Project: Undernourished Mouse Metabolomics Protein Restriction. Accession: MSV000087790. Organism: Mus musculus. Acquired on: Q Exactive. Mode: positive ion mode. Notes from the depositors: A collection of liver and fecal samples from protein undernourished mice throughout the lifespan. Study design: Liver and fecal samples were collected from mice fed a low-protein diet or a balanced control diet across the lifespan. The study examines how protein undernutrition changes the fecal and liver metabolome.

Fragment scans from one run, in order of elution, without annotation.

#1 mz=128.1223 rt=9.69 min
1) 59.0624:0.079
2) 70.0674:0.750
3) 85.0787:0.218
4) 111.0952:1.000
5) 128.1223:0.099

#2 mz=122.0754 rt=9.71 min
1) 55.9507:0.245
2) 56.0516:0.393
3) 66.0142:0.287
4) 104.0739:0.965
5) 106.0046:0.325
6) 122.0749:1.000

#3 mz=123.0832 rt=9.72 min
1) 54.0359:0.041
2) 66.0514:0.023
3) 81.0470:0.034
4) 82.0551:0.647
5) 83.0629:0.097
6) 95.0631:0.029
7) 96.0713:0.045
8) 123.0843:1.000

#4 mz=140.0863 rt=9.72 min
1) 55.0310:0.143
2) 58.0672:1.000
3) 69.0720:0.119
4) 70.0672:0.168
5) 72.0830:0.084
6) 83.0629:0.416
7) 90.8707:0.035
8) 97.0791:0.068
9) 98.0869:0.044
10) 116.9754:0.107
11) 123.0952:0.068

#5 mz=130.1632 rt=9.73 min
1) 57.0719:0.096
2) 74.0987:0.108
3) 87.0068:0.035
4) 88.1148:0.396
5) 130.1632:1.000

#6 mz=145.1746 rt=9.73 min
1) 62.9312:0.344
2) 100.1152:0.249
3) 103.9586:0.049
4) 121.9700:1.000

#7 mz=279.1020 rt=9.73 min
1) 51.8983:0.029
2) 68.8955:0.034
3) 148.9514:0.034
4) 149.0282:0.177
5) 173.0568:0.063
6) 201.0528:0.307
7) 219.0636:0.363
8) 279.1018:1.000

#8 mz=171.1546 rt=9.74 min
1) 55.0563:0.261
2) 58.0813:0.050
3) 72.0466:1.000
4) 72.0831:0.095
5) 81.8978:0.064
6) 83.0879:0.295
7) 89.0737:0.832
8) 100.1152:0.988
9) 101.0644:0.049
10) 102.9074:0.056
11) 171.1545:0.882

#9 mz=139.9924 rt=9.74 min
1) 55.0310:0.093
2) 58.0672:1.000
3) 67.9216:0.041
4) 69.0721:0.156
5) 70.0674:0.232
6) 72.0831:0.073
7) 83.0630:0.396
8) 97.0790:0.053
9) 116.9756:0.097
10) 117.8779:0.047
11) 123.0953:0.068

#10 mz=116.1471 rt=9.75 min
1) 55.0563:0.031
2) 56.0515:0.031
3) 57.0720:0.037
4) 70.0674:0.099
5) 71.0879:0.060
6) 72.0831:0.048
7) 74.0988:0.385
8) 79.0567:0.034
9) 81.0724:0.128
10) 98.0995:1.000
11) 116.1471:0.899

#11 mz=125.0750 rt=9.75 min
1) 56.0515:0.103
2) 97.0791:0.178
3) 107.0643:0.041
4) 125.0750:1.000

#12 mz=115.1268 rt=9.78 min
1) 55.0562:0.189
2) 72.0830:1.000
3) 74.0987:0.320
4) 98.0996:0.137
5) 115.1265:0.057

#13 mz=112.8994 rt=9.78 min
1) 55.0561:0.044
2) 56.0514:0.034
3) 66.9942:0.030
4) 69.0469:0.180
5) 70.0673:0.619
6) 81.0599:0.055
7) 82.0677:0.033
8) 96.0837:1.000
9) 112.8997:0.156

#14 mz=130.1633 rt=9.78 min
1) 57.0719:0.099
2) 74.0987:0.110
3) 86.0993:0.012
4) 87.0067:0.025
5) 88.1148:0.330
6) 130.1631:1.000

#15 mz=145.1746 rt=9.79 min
1) 62.9312:0.379
2) 100.1152:0.271
3) 103.9587:0.049
4) 121.9700:1.000

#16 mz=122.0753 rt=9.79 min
1) 54.0358:0.172
2) 56.0515:0.018
3) 68.0518:0.024
4) 81.0473:0.483
5) 82.0507:0.028
6) 82.0552:0.086
7) 95.0633:0.095
8) 104.0738:0.027
9) 105.0481:0.018
10) 105.0731:0.024
11) 122.0752:1.000

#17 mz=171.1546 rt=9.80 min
1) 55.0562:0.163
2) 72.0467:0.712
3) 72.0829:0.113
4) 83.0882:0.242
5) 89.0737:0.646
6) 100.1151:0.767
7) 122.0532:0.039
8) 171.1546:1.000

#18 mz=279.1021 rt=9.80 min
1) 57.0720:0.038
2) 62.0086:0.035
3) 70.0021:0.031
4) 89.0437:0.030
5) 101.0723:0.031
6) 149.0281:0.209
7) 173.0563:0.052
8) 201.0526:0.310
9) 219.0636:0.365
10) 279.1021:1.000

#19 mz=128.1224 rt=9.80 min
1) 59.0625:0.093
2) 70.0674:0.821
3) 85.0787:0.256
4) 111.0952:1.000
5) 128.1220:0.087

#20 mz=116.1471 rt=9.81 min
1) 55.0561:0.042
2) 56.0516:0.042
3) 57.0719:0.033
4) 70.0674:0.118
5) 71.0878:0.072
6) 72.0830:0.058
7) 74.0988:0.455
8) 79.0568:0.036
9) 81.0724:0.120
10) 98.0995:1.000
11) 116.1471:0.939

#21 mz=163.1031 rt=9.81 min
1) 54.0358:0.773
2) 81.0473:0.705
3) 82.0551:0.721
4) 95.0632:0.077
5) 97.0789:0.034
6) 122.0752:1.000
7) 123.0828:0.349
8) 136.0912:0.166
9) 140.0859:0.032
10) 163.1030:0.345

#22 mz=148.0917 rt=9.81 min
1) 64.9294:0.051
2) 66.0359:0.172
3) 67.0312:0.136
4) 80.0515:0.022
5) 105.0731:0.076
6) 107.0638:0.665
7) 108.0715:0.043
8) 123.9682:0.075
9) 124.9718:0.056
10) 125.0749:0.045
11) 148.0915:1.000

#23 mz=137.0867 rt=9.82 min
1) 55.0311:0.272
2) 59.0623:0.163
3) 68.0516:0.040
4) 69.0470:0.265
5) 79.0315:0.151
6) 83.0631:0.080
7) 95.0635:0.127
8) 96.0586:1.000
9) 97.0664:0.180
10) 108.0594:0.041
11) 110.0748:0.177
12) 110.0823:0.067
13) 120.0589:0.059
14) 137.0862:0.786

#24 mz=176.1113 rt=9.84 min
1) 66.0360:0.098
2) 67.0442:0.064
3) 82.0551:0.515
4) 83.0631:0.084
5) 93.0477:0.073
6) 94.0430:0.069
7) 94.0555:0.184
8) 95.0633:0.241
9) 97.0790:0.065
10) 108.0715:0.130
11) 120.0596:0.115
12) 134.0753:0.371
13) 135.0834:0.703
14) 176.1111:1.000

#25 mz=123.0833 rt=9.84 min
1) 81.0471:0.034
2) 82.0551:1.000
3) 83.0629:0.051
4) 123.0840:0.136

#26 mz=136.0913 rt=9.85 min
1) 54.0358:0.189
2) 68.0517:0.287
3) 75.0179:0.049
4) 79.8732:0.044
5) 83.0628:0.057
6) 91.0571:0.471
7) 95.0633:0.792
8) 96.0584:0.121
9) 96.0712:0.328
10) 109.0797:0.601
11) 119.0640:0.077
12) 136.0912:1.000

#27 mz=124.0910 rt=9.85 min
1) 54.0358:0.037
2) 56.0515:0.026
3) 66.0359:0.018
4) 68.0516:0.007
5) 69.0470:0.009
6) 80.0517:0.008
7) 81.0472:0.108
8) 82.0550:0.007
9) 83.0629:0.229
10) 97.0792:0.009
11) 107.0637:0.047
12) 124.0909:1.000

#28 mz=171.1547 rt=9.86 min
1) 55.0562:0.199
2) 72.0467:0.932
3) 72.0832:0.065
4) 83.0882:0.283
5) 89.0738:0.823
6) 100.1152:1.000
7) 113.1109:0.071
8) 171.1546:0.958

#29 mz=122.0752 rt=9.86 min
1) 54.0358:0.101
2) 56.0514:0.012
3) 68.0518:0.013
4) 81.0472:0.336
5) 82.0551:0.048
6) 95.0634:0.087
7) 104.0736:0.021
8) 105.0481:0.015
9) 105.0734:0.012
10) 122.0752:1.000

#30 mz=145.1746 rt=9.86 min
1) 62.9312:0.339
2) 100.1152:0.267
3) 103.9587:0.042
4) 121.9700:1.000
